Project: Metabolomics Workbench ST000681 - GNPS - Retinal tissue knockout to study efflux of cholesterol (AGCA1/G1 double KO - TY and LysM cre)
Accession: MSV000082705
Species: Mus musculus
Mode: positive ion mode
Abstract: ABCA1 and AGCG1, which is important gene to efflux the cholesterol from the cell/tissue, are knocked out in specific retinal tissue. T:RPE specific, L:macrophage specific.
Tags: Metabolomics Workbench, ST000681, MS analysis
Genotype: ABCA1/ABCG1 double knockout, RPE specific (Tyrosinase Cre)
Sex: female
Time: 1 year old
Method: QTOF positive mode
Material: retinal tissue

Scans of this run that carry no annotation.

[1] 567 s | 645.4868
# intense
645.4896
# moderate
197.0800 455.3152
# faint
149.1338 237.1136 287.1682 414.2711 437.3080 455.2425 627.4678

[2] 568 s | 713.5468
# intense
645.4912 713.5469
# moderate
197.0810
# faint
439.3796 440.3813 455.3169 468.4139 496.4454 645.6121 645.6508

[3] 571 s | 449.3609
# intense
59.0625
# faint
382.2450 382.2777

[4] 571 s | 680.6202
# intense
680.6215
# faint
439.2035 449.3379 495.2651 551.3283 607.3922 663.4533 663.6660 678.4504

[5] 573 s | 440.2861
# intense
366.2672
# moderate
301.1407 380.2792 440.2805
# faint
87.0453 88.1120 149.0278 173.1125 279.0916 380.2516

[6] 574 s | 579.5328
# intense
301.1404
# moderate
579.5324
# faint
366.2638 380.2787 440.2869 440.3195 464.3706

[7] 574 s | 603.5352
# intense
301.1409
# moderate
579.5366 603.5356
# faint
366.2640 380.2805 440.3158 579.2944

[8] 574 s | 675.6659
# intense
301.1409 603.5341 640.6297
# moderate
360.3509 579.5330 675.6681
# faint
366.2625 380.2769 579.2930 603.6395

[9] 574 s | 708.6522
# intense
640.6317
# moderate
301.1406 360.3529 603.5372 708.6509
# faint
579.2919 579.5394 675.4735 675.5048 675.6707

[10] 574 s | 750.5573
# intense
640.6296 750.5493
# moderate
301.1390 603.5357 708.6516
# faint
88.1120 360.3512 579.5291 675.4916 675.6735

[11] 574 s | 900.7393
# intense
640.6296 750.5561
# moderate
301.1405 603.5445 708.6585
# faint
360.3524 440.2792 579.5226 675.6567 708.4216

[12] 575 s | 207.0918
# intense
160.9600 165.9641 183.9758
# moderate
121.9764 124.9413 150.1361 151.0300
# faint
124.0724 131.0729 142.9444

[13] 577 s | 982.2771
# intense
980.2840 982.2817
# faint
299.0614 355.0691 359.0283 429.0896 430.0912 431.0872 503.1087 505.1063

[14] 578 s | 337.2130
# intense
59.0626 151.0277
# moderate
149.0223 150.0255
# faint
205.0883 206.0870 207.0905 281.1637 337.2133

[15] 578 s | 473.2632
# intense
149.0229 150.0263 151.0280 337.2131
# moderate
59.0625 207.0889 281.1640 337.1164 473.2639
# faint
205.0846

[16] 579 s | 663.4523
# intense
478.3896
# moderate
492.4061
# faint
281.1617 337.2130 363.1790 473.2675 492.3125 495.2693 551.3268 607.3851

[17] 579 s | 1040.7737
# intense
1040.7738
# moderate
695.5060 760.5872
# faint
184.0724 311.2367 385.2739 579.5350 694.5386 734.5668 1023.7467

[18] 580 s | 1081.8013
# intense
1045.7310
# moderate
1040.7742 1081.8093
# faint
695.4999 717.4840 734.5684 760.5858

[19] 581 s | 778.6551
# intense
413.2672
# moderate
743.6204
# faint
239.0593 255.0555 271.0483 301.1400 491.3406 507.4462 761.6318

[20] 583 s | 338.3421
# intense
59.0625
# moderate
60.0826 338.3409
# faint
60.0652 88.1114 101.0582 261.1125 261.1317 303.2997 321.1881

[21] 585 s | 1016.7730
# intense
845.6716 1016.7629
# moderate
840.7106 841.1644
# faint
495.4417 655.5662 671.5090 840.5908 840.6522 845.8016

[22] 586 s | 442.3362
# intense
425.3120 442.3374
# moderate
59.0517 175.1320 233.1767
# faint
88.1122 102.1264 117.0896 251.1786 357.1540

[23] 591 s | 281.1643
# intense
149.0227 150.0261 151.0275
# faint
121.0275 122.0318 123.0333 205.0866 206.0892 207.0910 281.1653

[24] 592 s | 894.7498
# intense
478.3894 894.7539
# faint
366.2646 597.4887 599.5030 847.6804 859.7073 877.7268

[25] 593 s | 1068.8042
# intense
942.7547 1068.7894
# moderate
894.7543
# faint
478.3868 597.4855 599.5161 623.5081 723.5320 877.7450 1009.6686

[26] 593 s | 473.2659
# intense
59.0625 337.2222 354.2428
# moderate
175.1331 183.9715 354.2122 354.2641 354.2826 354.3694 425.1699

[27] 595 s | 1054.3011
# intense
885.6749 1054.2986
# moderate
918.7555
# faint
299.0602 355.0692 429.0904 503.1053 573.4886 623.5135 918.8511

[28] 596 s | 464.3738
# intense
149.0222
# moderate
74.0976 391.2828 440.3005
# faint
167.0326 198.9915 279.1601 405.2740 423.2537 464.3759

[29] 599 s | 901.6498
# intense
806.5673 806.7208
# moderate
535.4730
# faint
184.0731 521.4561 547.4689 549.4900 561.4892 621.4841 898.8478

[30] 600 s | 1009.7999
# intense
901.7274 989.7028
# moderate
1009.8053
# faint
949.7285 951.7307 989.8516

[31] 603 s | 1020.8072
# intense
944.7727
# moderate
1020.7939
# faint
313.2736 599.5039 623.5043 671.5029 675.5327 927.7515

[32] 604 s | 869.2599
# intense
413.2667
# moderate
803.5485 803.6887 869.2611
# faint
564.8010 565.8074 612.8896 743.4545 803.7799 803.8261

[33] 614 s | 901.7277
# intense
901.7255
# faint
551.5013 573.4850 596.8588 597.8636 599.5029 613.8926 645.4843 872.7728 898.8474

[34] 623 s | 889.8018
# intense
874.7883
# moderate
575.5017 577.5157 601.5154
# faint
551.5031 603.5363 857.7621 889.8000

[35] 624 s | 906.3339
# intense
613.8928 879.7440

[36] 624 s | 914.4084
# intense
609.8676 610.8740 611.8801 612.8866
# moderate
613.8937
# faint
608.8627 879.7486 906.3257 906.7690 911.4159

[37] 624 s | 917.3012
# intense
612.8864 613.8926
# moderate
611.8817 614.8987
# faint
609.8712 610.8782 610.9327 615.8989 914.3400 914.4236

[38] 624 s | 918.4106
# intense
613.8922
# moderate
612.8862 614.8987
# faint
611.9102 615.3354 615.5259 615.7034 615.8973 915.4265

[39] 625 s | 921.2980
# intense
921.3068
# moderate
613.8928 614.8983 615.8995 616.9025
# faint
611.8798 612.8870 632.8559 633.8604 918.3517

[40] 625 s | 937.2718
# intense
921.3024
# moderate
615.8998 616.9022 937.2701
# faint
613.8913 614.8981

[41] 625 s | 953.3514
# intense
921.3006 937.2754
# moderate
953.3500
# faint
59.0621 613.8972 614.8959 615.8994 616.9021

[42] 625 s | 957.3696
# intense
957.3679
# moderate
921.3021 937.2706
# faint
59.0626 614.8940 615.8990 616.9011 953.3462 953.8256 954.3099

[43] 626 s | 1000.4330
# intense
987.4250
# moderate
957.3652 986.4158 1000.4243
# faint
102.1287 655.5624 921.2969 937.2717 983.2766 983.3960

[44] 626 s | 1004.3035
# intense
987.4222 1000.8344
# moderate
922.2974 957.3655 986.4095 1000.4267 1004.2986
# faint
655.5674 1000.2773 1000.3144

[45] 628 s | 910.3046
# intense
910.3063
# moderate
606.8481 836.5668 836.7706
# faint
605.8426 607.8549 608.8612 609.8687 610.8730 651.5339

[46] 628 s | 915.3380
# intense
915.3348
# moderate
610.8737 611.8799 612.8865
# faint
608.8628 609.8657 613.8915 614.8965 910.3029 912.4149

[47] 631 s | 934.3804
# intense
934.3829
# moderate
613.8928 629.9211
# faint
612.8867 614.8956 628.9094 630.9202

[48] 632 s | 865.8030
# intense
551.5054 577.5219 850.7919
# faint
549.4888 579.5382 605.5513 865.7970

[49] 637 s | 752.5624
# intense
369.3511
# moderate
752.5616
# faint
135.1161 147.1176 161.1334 361.2757 369.2416 392.2944 690.6174 690.7335

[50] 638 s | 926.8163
# intense
907.7775
# moderate
926.8173
# faint
579.5358 902.8220

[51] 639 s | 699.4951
# intense
699.4880
# moderate
579.5369 601.5134
# faint
120.9635 253.2535 421.2207 697.2657

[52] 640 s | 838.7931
# intense
579.5283 699.4965 838.7917
# moderate
551.4993 601.5176
# faint
537.4925 565.5189 653.5438 699.5952 699.6957

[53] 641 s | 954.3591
# intense
608.5651 609.5742 890.8116 948.3993 954.3540
# moderate
605.5504 652.5400 653.5438 937.8254 948.7319

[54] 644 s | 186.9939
# intense
104.9911 145.0994 145.9632 163.9754
# moderate
54.9423 123.0798 127.9568 149.9746 181.9893 186.9957

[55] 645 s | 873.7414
# intense
873.7476
# moderate
478.3902 834.6005
# faint
184.0727 563.5352 817.8447 834.5015 834.7961 834.8318 834.8754

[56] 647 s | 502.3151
# intense
88.1120 337.2218
# moderate
175.1423 309.2287 354.2335 354.2519 354.2715 354.3757 359.2003 502.3181

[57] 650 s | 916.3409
# intense
910.8516
# moderate
916.3407
# faint
565.5582 579.5347 580.5392 611.8798 612.8853 613.8897 637.5589 856.8083

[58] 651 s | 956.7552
# intense
871.7749 936.8980 956.7579
# faint
874.7830 912.7668

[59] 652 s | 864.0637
# intense
367.2608 367.3372 415.2099
# moderate
367.1898 415.2733 589.5529 590.5486
# faint
119.0841 161.1359 564.5472

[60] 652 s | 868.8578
# intense
580.5370 581.5391
# moderate
579.5341
# faint
866.0557

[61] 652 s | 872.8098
# intense
580.5401 581.5438
# moderate
579.5370 602.5217 868.8288 869.9899
# faint
601.5190

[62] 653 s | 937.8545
# intense
908.8503
# moderate
872.7753
# faint
88.1131 579.5333 871.7703

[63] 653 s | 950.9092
# intense
908.8488 937.8864
# moderate
950.9125
# faint
102.1280 579.5328 871.7714 872.7798

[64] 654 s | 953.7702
# intense
871.7762 908.8435 937.8811 953.7783
# moderate
950.9090
# faint
579.5341 872.7800 950.7557

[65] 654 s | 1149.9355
# intense
871.7750
# moderate
937.8879 953.7757 1149.9363
# faint
872.7851 908.8513 950.7368 950.9123 953.8748

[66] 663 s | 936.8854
# intense
579.5363 936.8888
# moderate
720.5530
# faint
59.0625 88.1128 703.7325

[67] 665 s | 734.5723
# intense
661.5915
# moderate
369.3526 734.5742
# faint
184.0723 293.2438 478.3932 656.6323

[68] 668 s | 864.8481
# intense
591.5714 864.8415
# moderate
563.5404 565.5560 847.8161
# faint
577.5201 579.5350 593.5878

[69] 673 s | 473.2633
# intense
473.2664
# moderate
59.0624 301.1422 383.3323
# faint
383.1469 383.2339 413.2647

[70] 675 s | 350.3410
# intense
301.1411 350.3427
# moderate
337.2166
# faint
88.1116 279.0843 300.1927 317.1172 317.1752 337.1427 337.2677

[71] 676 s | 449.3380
# intense
413.2669
# moderate
59.0627
# faint
301.1421 449.3386

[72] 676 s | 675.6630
# intense
301.1419
# moderate
579.5361
# faint
413.2686 579.2965 640.6272

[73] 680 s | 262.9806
# intense
149.0235
# moderate
132.1385 205.0121 262.9819
# faint
104.9914 181.9778 205.0855 205.9905 206.9878 220.9688

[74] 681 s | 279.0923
# intense
149.0228
# faint
57.0720 121.0284 149.8215 150.0072 205.0853

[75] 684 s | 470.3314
# intense
425.3098 442.3372 470.3330
# moderate
384.3344 453.3058
# faint
175.1320 233.1750 302.1453 367.2680 384.2993

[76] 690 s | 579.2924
# intense
301.1412
# faint
579.2919

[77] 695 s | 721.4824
# intense
413.2664 721.4827
# moderate
301.1414 691.4206
# faint
451.2197 558.4222 580.5403

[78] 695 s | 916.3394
# intense
721.4796
# moderate
413.2671 916.3442
# faint
301.1388 451.2195 580.5382 611.8828 612.8912 613.8898 691.4206

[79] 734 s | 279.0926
# intense
149.0231
# faint
57.0722 121.0287 149.8222 150.0079 205.0857

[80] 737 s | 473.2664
# intense
149.0230
# moderate
391.2866 473.2658
# faint
59.0628 167.0339 279.1600

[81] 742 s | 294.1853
# intense
161.0953 203.1062 221.1167 277.1768
# faint
59.0513 115.0751 175.1115 193.1220 235.1686 238.1462

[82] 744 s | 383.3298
# intense
301.1408 383.3289
# moderate
380.2783

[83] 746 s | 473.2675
# intense
366.2639 473.2643
# moderate
59.0622
# faint
219.0572 279.0928 366.1927 413.2694 414.2619

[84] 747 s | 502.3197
# intense
473.2672
# moderate
366.2640 502.3221
# faint
88.1124 291.2335 301.1407 359.2036 413.2693 473.3411 485.3516
